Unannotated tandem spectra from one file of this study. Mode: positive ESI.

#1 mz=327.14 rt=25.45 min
308.1671 100
226.1382 71
156.0857 56
309.2165 44
282.1614 40
157.1188 33
238.2463 23
283.1493 22
158.1449 21
140.0940 21
281.2272 19
229.1896 18
310.1808 18
280.1983 17
211.1834 16
317.9944 16
241.9148 15
236.1594 13
317.0972 12
290.0929 9
304.2557 9
284.1250 8
318.9432 8
266.2716 8
227.0945 7
252.2397 6
265.3073 6
296.2350 6

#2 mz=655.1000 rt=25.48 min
636.1249 100
637.2375 65
638.1889 40
469.0192 29
447.1555 23
624.3396 22
610.0416 22
539.2655 17
593.3037 17
610.8458 16
525.1974 16
645.0848 16
509.2025 15
564.1319 15
554.2571 14
612.0403 14
631.9908 14
625.3192 14
541.3333 14
262.0571 13
526.2739 13
594.1073 12
583.3698 12
472.2241 11
507.2186 11
592.3214 10
494.0666 10
523.9413 10

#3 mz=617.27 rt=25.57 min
598.2772 100
599.2505 88
607.7380 48
600.3652 45
431.1164 32
573.2329 23
572.1891 22
543.1894 21
574.1698 21
432.0724 17
501.3906 16
527.3439 16
454.4865 16
470.1383 16
588.2427 16
607.1097 15
488.3024 15
503.2900 14
469.1886 13
552.0917 13
526.1448 13
497.2756 13
433.1861 13
487.0492 12
601.3803 12
586.3973 12
580.1752 11
485.3730 11

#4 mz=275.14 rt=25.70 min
156.0970 100
157.1281 96
158.1541 61
186.0059 53
256.0992 18
228.1372 16
257.1279 10
187.1254 5
118.1556 5
229.0566 4

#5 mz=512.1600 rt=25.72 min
494.3013 100
493.2654 88
392.1717 74
451.1543 52
391.1252 52
502.6043 43
452.1425 39
440.2892 32
437.1269 26
374.1544 23
467.3083 23
495.2541 21
380.2219 20
394.1926 19
383.3255 19
396.2354 17
349.2122 17
450.4502 16
421.0914 16
501.7687 14
365.1225 14
481.1739 14
305.1458 14
422.2147 13
468.2919 12
398.3606 11
438.2228 11
347.0251 11

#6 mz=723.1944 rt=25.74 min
707.2776 100
706.3785 68
708.3480 48
382.1217 37
681.3646 33
680.3275 31
596.4022 25
577.1938 22
715.6449 22
595.3126 19
578.2671 17
651.3217 17
689.3467 16
607.2848 15
688.3428 15
594.2816 13
705.5813 13
654.4453 12
381.2399 12
714.6729 11
608.2441 11
597.3887 11
383.1738 11
611.3925 11
695.3614 11
605.2421 11
609.3062 10
610.3080 10

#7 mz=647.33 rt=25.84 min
629.2902 100
628.3821 91
630.2494 55
602.2012 35
439.1154 31
499.2576 27
603.2994 26
531.2182 24
616.2589 24
526.1581 24
515.0098 23
516.0741 23
500.2254 23
604.1552 23
557.8686 22
527.2175 22
631.3660 20
518.3886 20
533.3090 20
636.9263 19
572.3862 18
484.1960 18
457.2445 18
547.3578 17
585.7681 17
611.3204 16
588.1417 16
637.7781 16

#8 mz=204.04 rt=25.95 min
129.1274 100
185.1145 38
186.1934 32
159.9522 17
183.0173 8
194.8275 5
183.8685 4

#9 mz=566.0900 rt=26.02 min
548.2188 100
547.2724 59
549.1835 55
494.4027 51
446.1728 35
556.9838 35
521.2487 35
555.8059 23
224.1327 23
434.4763 23
505.9064 21
420.1378 20
452.2234 17
476.2081 16
550.2561 14
491.3690 13
430.2863 13
399.1039 13
437.2241 13
223.0684 13
436.1349 12
523.2665 12
504.8408 12
558.0029 12
468.5639 12
361.3678 12
519.1534 11
499.1537 11

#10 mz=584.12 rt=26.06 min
566.1946 100
565.1755 89
567.1445 45
414.8878 41
574.5590 34
455.2047 29
539.2031 20
437.2438 16
470.2957 16
540.2069 14
553.2482 14
522.1054 14
436.1679 14
468.3741 14
421.4319 12
573.8342 11
452.2819 11
538.3936 11
463.1484 11
548.2115 11
399.1735 10
466.2160 10
377.2626 9
469.2561 9
454.2960 9
575.4965 9
547.1535 8
471.5573 8

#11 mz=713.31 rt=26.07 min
694.2656 100
695.2154 84
566.2477 42
696.3917 35
583.2443 31
697.5105 30
668.3881 28
489.8504 23
637.9822 22
599.4340 21
584.2906 20
652.1371 20
592.0363 19
653.2279 19
507.1584 18
670.1198 18
550.2050 18
623.4586 18
581.2255 17
682.2562 17
585.2242 17
597.3244 17
684.6555 16
669.3851 15
505.1885 14
671.0287 14
650.3396 14
504.1289 14

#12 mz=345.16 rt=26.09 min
328.2697 100
118.1590 90
327.2161 83
335.9422 66
246.3094 54
228.1955 54
326.2454 47
158.1777 47
264.1934 36
255.1115 35
197.0716 29
262.0172 26
214.0917 26
257.1341 26
156.1021 25
253.9838 21
229.2538 20
245.1441 18
284.1439 16
310.2161 16
285.1807 14
256.2556 14
192.1500 14
213.0043 13
180.1390 13
300.1893 12
199.1022 11
227.1516 11

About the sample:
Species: Bacillus
Instrument: LTQ FT
Method: nanoDESI LTQ FT
Material: bacterial colony
Study: MS/MS networking guided analysis of molecule and gene cluster families - Figure 1
MassIVE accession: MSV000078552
